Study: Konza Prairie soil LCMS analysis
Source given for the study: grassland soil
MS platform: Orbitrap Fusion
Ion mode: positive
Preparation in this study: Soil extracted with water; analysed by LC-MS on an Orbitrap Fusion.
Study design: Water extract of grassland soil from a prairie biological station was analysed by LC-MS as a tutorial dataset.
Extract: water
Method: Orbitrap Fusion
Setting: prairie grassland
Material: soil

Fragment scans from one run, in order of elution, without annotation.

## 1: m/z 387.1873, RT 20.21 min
tall (above 50% of base peak): 111.9688; 139.9169
medium (10-50%): 69.9535; 156.9702; 272.1633
short (below 10%): 71.9629; 73.0800; 174.9927; 213.1273; 221.9328; 230.1015; 240.1433; 284.9501

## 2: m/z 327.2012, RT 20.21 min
tall (above 50% of base peak): 98.8680; 213.0690; 214.0667
medium (10-50%): 69.9176; 70.9513; 88.9874; 115.9842; 183.0607; 184.1659; 204.9922; 212.0319; 214.9396; 228.1467; 233.0147; 265.0711
short (below 10%): 119.9831; 133.1105; 151.9742; 153.0008; 192.0934; 237.9766; 250.8168

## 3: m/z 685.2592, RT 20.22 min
tall (above 50% of base peak): 84.9376; 145.9438; 163.1225
medium (10-50%): 85.9012; 91.0064; 96.8965; 98.0009; 126.8951; 128.0324; 163.9876; 325.0519; 430.2150
short (below 10%): 91.8641; 117.0749; 221.1029; 237.1323; 264.1969; 312.3244; 340.9778; 358.8115; 367.9001; 528.8633

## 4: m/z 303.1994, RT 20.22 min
tall (above 50% of base peak): 101.9166; 102.9705
medium (10-50%): 123.0548; 123.9563
short (below 10%): 61.9304; 73.9977; 74.9239; 81.0872; 84.9809; 94.9277; 116.9118; 125.0255; 139.0022; 142.9481; 152.9149; 163.0569; 194.9913; 204.8966; 209.8927; 216.0750; 226.0314; 238.9217

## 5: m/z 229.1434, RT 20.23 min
tall (above 50% of base peak): 119.0343; 122.9726; 146.9616; 151.0705
medium (10-50%): 93.0520; 95.0956; 99.0445; 101.0012; 105.1135; 107.0172; 109.0538; 111.0689; 113.0227; 116.0106; 120.9702; 132.9683; 134.9974; 141.0252; 157.0542; 170.0362; 175.0200; 197.1156

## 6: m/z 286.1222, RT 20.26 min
tall (above 50% of base peak): 140.9955; 182.9767
medium (10-50%): 106.9734; 125.9872; 143.1000; 242.1134
short (below 10%): 99.9625; 116.0608; 124.8497; 127.0690; 184.0901; 185.1192; 198.9936; 227.0323

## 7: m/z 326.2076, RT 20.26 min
tall (above 50% of base peak): 213.1103
medium (10-50%): 69.9158; 86.0699; 116.0053; 183.0105
short (below 10%): 98.0146; 211.1640

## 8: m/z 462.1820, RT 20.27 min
tall (above 50% of base peak): 358.8936
medium (10-50%): 85.0016; 90.8779; 126.9954; 145.0112; 148.9848; 167.0148; 225.0404; 340.9579
short (below 10%): 72.9153; 74.9896; 86.8798; 97.0569; 98.9731; 120.0550; 158.9582; 166.1353; 324.9951; 342.8482; 372.9555; 429.0633

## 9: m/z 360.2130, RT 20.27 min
tall (above 50% of base peak): 71.9974; 85.9930; 180.9946; 185.0954
medium (10-50%): 69.9950; 88.0163; 104.9984; 115.9729; 132.0601; 163.1163; 198.1082; 209.1074; 231.0192; 244.1236; 261.0406; 314.1081
short (below 10%): 57.9016; 129.9518; 147.9176; 213.1087; 215.1429; 227.0293

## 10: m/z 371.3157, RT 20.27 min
tall (above 50% of base peak): 101.0159; 110.9488; 128.9810; 147.0104
medium (10-50%): 56.9319; 70.9145; 116.0190; 119.9852; 165.9810; 284.8893; 292.9352; 302.9741; 353.1027
short (below 10%): 69.9433; 83.0497; 91.0034; 177.1291; 196.9769; 211.2374; 222.0791; 268.1055; 317.0213

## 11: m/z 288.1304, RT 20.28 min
tall (above 50% of base peak): 114.9614; 142.9801
medium (10-50%): 83.9659; 85.9789; 88.1244; 94.9753; 100.9283; 102.0021; 107.0609; 111.0465; 125.1573; 129.9849; 137.0625; 159.0010; 173.9901; 175.1380; 185.0441; 223.9778; 225.1443; 241.8976; 244.2903; 256.1100

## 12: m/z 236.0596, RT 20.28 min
tall (above 50% of base peak): 175.9967; 177.9492; 190.0466; 221.8328
medium (10-50%): 82.8950; 84.0724; 100.8605; 102.1023; 108.0123; 120.9459; 122.9180; 136.1142; 137.0723; 150.1083; 155.0222; 160.9802; 165.0157; 180.2128; 183.0785; 194.1533; 203.9853; 219.0258

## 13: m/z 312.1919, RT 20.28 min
tall (above 50% of base peak): 213.0665
medium (10-50%): 69.8795; 98.0427; 100.9241; 169.0845; 197.0739
short (below 10%): 72.0545; 82.8916; 95.1152; 129.8257; 149.0279; 156.9385; 187.1817; 188.0680; 189.0417; 217.0360; 221.9562; 235.1598; 241.0597; 266.1155; 279.8383; 295.2369

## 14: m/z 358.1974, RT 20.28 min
tall (above 50% of base peak): 115.9954; 215.0938
medium (10-50%): 70.0977; 129.1015; 197.0923; 245.1537
short (below 10%): 87.9333; 120.1260; 141.1820; 166.1076; 166.8863; 170.1277; 192.9446; 195.0752; 198.0271; 236.1027; 243.0389; 253.8500; 255.0990; 299.1116; 314.3275; 324.0007

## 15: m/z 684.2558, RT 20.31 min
tall (above 50% of base peak): 85.0000; 144.8792
medium (10-50%): 96.9625; 126.8590; 162.8777
short (below 10%): 90.9531; 109.0356; 325.0187

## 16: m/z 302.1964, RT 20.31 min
tall (above 50% of base peak): 101.9513
medium (10-50%): 223.8330; 242.0342
short (below 10%): 62.0289; 73.8836; 80.9792; 84.0262; 128.0557; 198.0116; 238.0103

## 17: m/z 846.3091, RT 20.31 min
tall (above 50% of base peak): 84.9583; 144.9133
medium (10-50%): 127.0830; 162.8936
short (below 10%): 96.8562; 109.0614; 162.1002; 185.9511; 200.9986; 218.8732; 324.9898

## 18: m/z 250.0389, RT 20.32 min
tall (above 50% of base peak): 177.9377; 221.9276
medium (10-50%): 56.9012; 175.9404; 195.9446; 204.0333
short (below 10%): 106.9928; 114.9547; 119.0347; 130.9155; 148.0539; 150.9426; 160.0334; 162.1171; 162.8488; 190.0288; 191.2039; 208.0936; 215.0938; 232.1141; 235.9592; 240.0127

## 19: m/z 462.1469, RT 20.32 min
tall (above 50% of base peak): 358.8053
medium (10-50%): 72.9966; 90.9084; 144.8780; 148.9187; 166.8906; 225.0531; 324.9787; 340.9514
short (below 10%): 84.9442; 97.0345; 127.0630; 159.0278; 214.0045; 223.1623; 245.0151; 342.9240

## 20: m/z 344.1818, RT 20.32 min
tall (above 50% of base peak): 69.9303; 231.0400
medium (10-50%): 85.9671; 88.9420; 103.9534; 116.0245; 201.0123; 213.0196; 327.1417
short (below 10%): 87.9272; 141.0556; 183.0939; 237.0354; 312.0591

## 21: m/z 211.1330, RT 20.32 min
tall (above 50% of base peak): 150.9469; 169.9595
medium (10-50%): 91.0248; 94.9733; 97.0834; 105.0502; 106.9726; 109.0248; 110.9058; 119.0854; 122.9996; 133.0941; 135.0975; 141.9209; 147.0326; 155.0279; 165.0042; 169.2155; 175.1074; 179.0895
short (below 10%): 67.0036; 193.0703

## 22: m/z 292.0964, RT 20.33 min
tall (above 50% of base peak): 174.8921; 188.9504; 248.1410
medium (10-50%): 59.9197; 93.0543; 109.0977; 152.0271; 180.0894; 204.8425; 215.9978; 274.1499
short (below 10%): 125.0879; 140.1512; 142.0895; 142.9973; 156.9445; 168.1065; 172.0114; 214.9323; 245.9528; 256.9097; 260.0432

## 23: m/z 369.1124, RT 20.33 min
tall (above 50% of base peak): 222.0206; 326.8650
medium (10-50%): 70.0796; 111.9393; 127.1094; 162.9301; 166.0155; 178.0398; 194.9033; 204.0798; 212.9074; 216.1012; 221.2137; 235.9307; 240.0181; 291.6990; 308.9876
short (below 10%): 120.0959; 121.0291; 156.0452; 166.8689; 196.9322

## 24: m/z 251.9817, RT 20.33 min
tall (above 50% of base peak): 135.9822; 137.9991
medium (10-50%): 68.9614; 197.9080
short (below 10%): 56.9180; 72.9973; 74.9222; 147.1263; 171.1738; 175.0356; 175.9374; 180.1075; 180.9754; 191.9937; 206.0975; 208.1106; 209.9489; 220.1751; 223.9644; 234.0516; 235.2483; 238.2600

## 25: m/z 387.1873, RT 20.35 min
tall (above 50% of base peak): 111.9869; 140.0644
medium (10-50%): 69.8881; 156.9240
short (below 10%): 130.9614; 173.1331; 272.1389; 285.0057

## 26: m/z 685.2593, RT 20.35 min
tall (above 50% of base peak): 84.9520; 145.0027
medium (10-50%): 85.9601; 87.0314; 91.0316; 126.9333; 145.9973; 162.9904; 186.1262
short (below 10%): 96.8705; 102.9197; 103.9298; 114.9422; 272.1583; 273.0984; 280.7007; 284.9792; 286.0361; 333.1043; 344.0606; 430.1274; 484.4365

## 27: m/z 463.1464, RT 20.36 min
tall (above 50% of base peak): 341.9423; 358.9586; 360.0083
medium (10-50%): 91.0771; 325.9192; 341.0048
short (below 10%): 73.0311; 127.0270; 148.8942; 149.9383; 166.9940; 168.1092; 177.9887; 224.9703; 225.9461; 242.0650; 242.8759; 290.0521; 312.9523; 362.0569; 363.1736; 429.9997

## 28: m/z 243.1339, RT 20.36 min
tall (above 50% of base peak): 86.0762
medium (10-50%): 128.9792; 132.1284; 178.9182; 187.1548; 197.0964; 211.1223
short (below 10%): 94.9531; 101.9478; 104.8944; 110.0151; 110.9623; 120.9458; 137.0058; 151.1090; 165.0617; 169.0622; 180.0242; 183.0417; 199.1221; 207.1684; 215.1771

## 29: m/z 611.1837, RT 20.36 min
tall (above 50% of base peak): 221.0529; 286.0443; 298.8673; 354.9991; 356.0651
medium (10-50%): 90.9274; 149.0414; 149.8736; 222.0712; 239.0339; 239.8647; 270.1188; 281.0622; 281.9788; 284.9260; 302.7032; 303.9031; 397.9090; 407.7897; 416.0969; 499.0495; 502.9977

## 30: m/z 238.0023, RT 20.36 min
tall (above 50% of base peak): 84.9970; 100.9796; 104.9549; 110.9424; 145.9738; 191.9890; 197.9426; 206.0488; 220.1691; 221.1486; 224.2429
medium (10-50%): 68.8797; 70.9911; 112.0242; 136.9469; 156.9738; 159.9945; 179.9776; 181.0242; 202.9017; 215.8752; 223.2088

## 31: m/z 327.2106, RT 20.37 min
tall (above 50% of base peak): 69.9029; 213.1009; 214.1178
medium (10-50%): 70.9103; 86.0929; 115.9845; 152.9371; 175.0042; 183.0163; 184.0938; 196.9310; 212.2341; 215.0219; 228.0815; 233.0264; 251.0163
short (below 10%): 141.9702; 147.0259; 179.0676; 230.2580; 234.9018; 264.1154

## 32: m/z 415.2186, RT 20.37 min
tall (above 50% of base peak): 69.9182; 212.9846; 245.2495
medium (10-50%): 85.9143; 120.1171; 141.1087; 143.0751; 155.0181; 171.0472; 184.8688; 186.0774; 191.1279; 201.0448; 202.9826; 221.9840; 247.1367; 249.8176; 253.7965; 258.9331; 277.0706; 278.8800; 369.0433

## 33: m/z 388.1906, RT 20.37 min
tall (above 50% of base peak): 110.9445; 112.1081; 129.0267; 139.9650; 141.0114; 146.9420
medium (10-50%): 69.9485; 71.0092; 84.9741; 91.0010; 98.9960; 100.9117; 113.0391; 120.0197; 127.1050; 157.1673; 159.0745; 163.1567; 273.1371; 285.1242; 305.7231; 356.2744

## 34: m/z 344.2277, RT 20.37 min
tall (above 50% of base peak): 69.9417; 231.0424
medium (10-50%): 85.9939; 103.9838; 115.9226; 201.1121; 212.9489; 327.0029
short (below 10%): 89.1038; 133.1101; 141.0773; 183.0331; 183.9698; 197.0667; 229.1189; 237.0634

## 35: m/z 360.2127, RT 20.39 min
tall (above 50% of base peak): 70.0239; 86.0384; 132.0301; 163.0848; 181.0061
medium (10-50%): 83.9762; 87.9830; 104.9266; 116.0154; 133.9313; 148.0067; 154.0911; 172.0465; 185.1014; 209.1546; 211.1602; 226.8063; 229.2561; 231.0570; 243.1638; 261.0782; 342.0804

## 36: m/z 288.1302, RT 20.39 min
tall (above 50% of base peak): 115.0023; 130.1297
medium (10-50%): 74.0296; 102.0729; 112.0354; 115.9724; 123.0743; 134.9751; 143.9538; 150.9905; 161.9861; 174.0178; 178.9722; 194.9283; 211.8923; 223.9080; 228.0068; 235.0773; 241.9904; 244.0964; 270.1256; 271.2004

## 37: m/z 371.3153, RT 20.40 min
tall (above 50% of base peak): 111.0748; 128.9969; 147.0365
medium (10-50%): 56.9291; 70.9810; 100.8861; 172.9790; 284.8860
short (below 10%): 119.9226; 121.0289; 143.0121; 150.9927; 179.0000; 185.0429; 206.0736; 222.0801; 230.2097; 280.9620; 306.9382; 311.1192; 313.3618; 353.2714

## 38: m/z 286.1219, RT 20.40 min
tall (above 50% of base peak): 125.9861; 141.0584; 142.9979; 182.9847
medium (10-50%): 85.0060; 102.0117; 106.9773; 115.9973; 123.0087; 126.9053; 139.0637; 142.1543; 153.0493; 163.1521; 166.9381; 182.0180; 184.8218; 199.0807; 215.0845; 223.2141; 233.0383; 242.2019

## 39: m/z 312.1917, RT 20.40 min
tall (above 50% of base peak): 70.0061; 213.0827
medium (10-50%): 71.9937; 116.0035; 168.9986; 284.1977
short (below 10%): 97.9456; 110.0461; 136.9825; 148.9866; 190.1774; 191.0746; 197.0506; 203.1537; 215.0388; 215.9136; 222.9964; 238.0418; 241.0414; 252.0336; 262.9548; 280.0653

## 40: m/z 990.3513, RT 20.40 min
tall (above 50% of base peak): 144.9490
medium (10-50%): 108.8689; 127.0610
short (below 10%): 60.8965; 162.0281; 163.0480; 166.1899; 203.0321; 252.9934; 280.2826; 325.8574

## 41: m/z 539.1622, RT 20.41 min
tall (above 50% of base peak): 299.0703; 300.1096; 300.9894; 301.8958
medium (10-50%): 115.0571; 133.0136; 133.9402; 148.9280; 150.1055; 178.9402; 179.9962; 280.9999; 282.2197; 283.0255; 284.0101; 314.2595; 322.0808; 342.9023; 346.9035; 362.0746; 416.0283; 416.9895

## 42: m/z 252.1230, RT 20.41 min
tall (above 50% of base peak): 135.9606; 137.9266
medium (10-50%): 68.9025; 197.8147
short (below 10%): 56.9063; 72.9134; 99.0275; 100.9141; 103.8849; 105.0806; 113.0162; 114.8868; 137.1521; 138.9256; 153.1381; 167.9441; 179.9310; 187.9617; 191.8710; 206.0618; 219.9056; 235.0675

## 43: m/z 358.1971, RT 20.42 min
tall (above 50% of base peak): 115.9997; 215.0794
medium (10-50%): 69.8909; 85.9660; 170.0863; 181.0678; 197.0656; 209.0507; 245.1565
short (below 10%): 83.9685; 88.9893; 100.0195; 101.9565; 172.8339; 213.2032; 216.9959; 223.9093; 225.0803; 249.0599; 255.1364; 295.2609; 298.9812

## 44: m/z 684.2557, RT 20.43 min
tall (above 50% of base peak): 85.0207; 144.8206
medium (10-50%): 96.9423; 126.8989; 162.9385
short (below 10%): 271.1230; 325.0385

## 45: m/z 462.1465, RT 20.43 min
tall (above 50% of base peak): 358.8092
medium (10-50%): 148.9623; 166.9225; 340.9086
short (below 10%): 72.9453; 90.9689; 126.8877; 222.9263; 224.9694; 324.9279; 342.8015; 429.0880

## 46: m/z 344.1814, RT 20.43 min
tall (above 50% of base peak): 231.1004
medium (10-50%): 86.0212; 103.9379; 116.0005; 201.0727; 213.0602; 327.0881
short (below 10%): 88.8733; 95.0592; 133.0680; 140.8640; 155.0339; 156.9277; 181.0289; 183.0378; 229.0038; 237.1440; 240.9963; 255.0101; 308.1136

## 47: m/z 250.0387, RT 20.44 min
tall (above 50% of base peak): 177.8840; 222.0937
medium (10-50%): 82.8865; 95.0189; 113.9427; 116.0422; 119.1532; 147.8862; 158.8287; 175.9879; 190.1070; 196.0702; 203.9202; 232.0222
short (below 10%): 69.9129; 108.9131; 126.8665; 131.0872; 207.1393; 208.0889; 232.9981; 240.0394

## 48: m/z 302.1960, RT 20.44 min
tall (above 50% of base peak): 101.9459; 223.9332
medium (10-50%): 80.9928; 85.9176; 87.8954; 109.1175; 123.0758; 185.0528; 189.0424; 199.0223; 241.9400; 243.0585
short (below 10%): 61.9639; 81.9796; 84.8799; 143.9473; 161.8993; 163.0949; 168.9925; 179.9624; 197.8499; 238.0058

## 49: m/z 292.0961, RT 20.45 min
tall (above 50% of base peak): 174.9148; 188.9914; 248.0273
medium (10-50%): 60.0916; 109.1391; 152.0759; 205.0763; 216.1587; 260.0342
short (below 10%): 57.8979; 92.9459; 110.8861; 116.8956; 137.1010; 152.9094; 157.1175; 164.8081; 168.1421; 173.8316; 215.0229; 249.0614; 274.0739

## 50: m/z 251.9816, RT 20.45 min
tall (above 50% of base peak): 135.9850; 137.9208
medium (10-50%): 72.9380; 191.9601; 197.9960; 205.9645; 220.0745; 223.9828
short (below 10%): 93.8560; 120.9858; 148.0137; 160.0040; 167.0135; 173.0808; 179.0780; 179.9859; 192.9661; 201.0453; 205.0102; 211.9355; 234.2503; 238.3026

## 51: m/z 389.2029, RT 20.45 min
tall (above 50% of base peak): 130.0667; 147.8601; 196.0699; 197.1067
medium (10-50%): 69.9734; 83.9706; 101.0453; 102.0766; 111.9669; 128.9922; 140.1630; 146.9983; 168.9220; 195.2224; 212.1076; 213.0390; 214.0775; 224.0846; 244.1135; 329.3241; 345.3603; 371.1366

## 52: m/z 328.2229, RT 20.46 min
tall (above 50% of base peak): 215.0453
medium (10-50%): 69.9129; 85.9783
short (below 10%): 98.9261; 100.0430; 110.8607; 150.9513; 169.0304; 183.0574; 185.0273; 196.0829; 197.9470; 210.1780; 212.9593; 214.1630; 223.1716; 234.1575

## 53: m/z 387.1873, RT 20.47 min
tall (above 50% of base peak): 111.9934; 140.0726
medium (10-50%): 69.9762; 157.0838
short (below 10%): 173.1471; 213.0195; 268.1870; 272.0373

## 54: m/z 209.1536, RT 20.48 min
tall (above 50% of base peak): 106.9685; 124.9936; 148.9930; 150.9450
medium (10-50%): 57.0552; 69.0330; 83.0054; 92.9859; 94.9595; 96.9823; 98.9733; 109.0169; 121.0256; 123.0397; 135.0065; 153.0078; 163.1175; 191.0799
short (below 10%): 80.9210; 133.0374; 139.0562; 154.1629

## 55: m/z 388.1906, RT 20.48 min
tall (above 50% of base peak): 101.0271; 111.1114; 112.0359; 112.9950; 128.8936; 140.0077; 140.9807; 147.0073
medium (10-50%): 69.9890; 70.9994; 120.0389; 127.0681; 157.1155; 157.9691; 166.0269; 282.2823; 285.0424; 285.9092
short (below 10%): 116.1554; 143.1022; 158.9321; 213.0421

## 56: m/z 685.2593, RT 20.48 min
tall (above 50% of base peak): 145.0026
medium (10-50%): 84.9526; 127.0012; 146.0092; 162.9467; 341.1766
short (below 10%): 85.9556; 98.0654; 103.9697; 108.9801; 115.9767; 119.9726; 218.2238; 276.1955; 279.2685; 312.0389; 320.9485; 342.1156; 382.8981; 398.4261; 403.3886; 507.8607

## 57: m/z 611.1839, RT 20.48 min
tall (above 50% of base peak): 222.0612; 285.0077; 355.0191; 356.0840
medium (10-50%): 91.0703; 126.9429; 148.9958; 221.0995; 224.8965; 228.2837; 281.0752; 285.9808; 299.0562; 299.9319; 342.1757; 384.8330; 406.7016; 419.8222; 439.1078
short (below 10%): 259.7364; 334.9260; 486.8555

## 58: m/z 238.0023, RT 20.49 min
tall (above 50% of base peak): 180.1092; 192.0614; 206.1758; 220.0123; 221.2603; 223.9305
medium (10-50%): 71.0339; 94.8695; 100.8494; 112.0129; 116.9210; 124.0621; 146.9838; 150.0377; 152.0281; 164.0391; 167.8930; 178.0671; 187.9865; 188.9285; 194.2180; 207.1328

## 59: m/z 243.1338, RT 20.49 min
tall (above 50% of base peak): 83.9994; 85.9998
medium (10-50%): 68.9712; 97.0699; 101.9992; 108.9712; 115.9685; 119.1375; 123.0336; 126.9648; 129.1596; 132.0909; 135.0018; 137.0723; 147.0131; 149.0214; 150.0616; 164.9672; 179.9616; 182.9987; 211.1075; 224.8389

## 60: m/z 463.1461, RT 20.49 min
tall (above 50% of base peak): 358.8984; 359.9385
medium (10-50%): 91.0755; 148.9864; 325.8943; 340.9043; 342.0196
short (below 10%): 72.9901; 74.0417; 112.9100; 165.7983; 166.9834; 213.0495; 223.9289; 224.9058; 225.9556; 240.9101; 274.7647; 297.2766; 361.6628; 366.2352; 381.8871
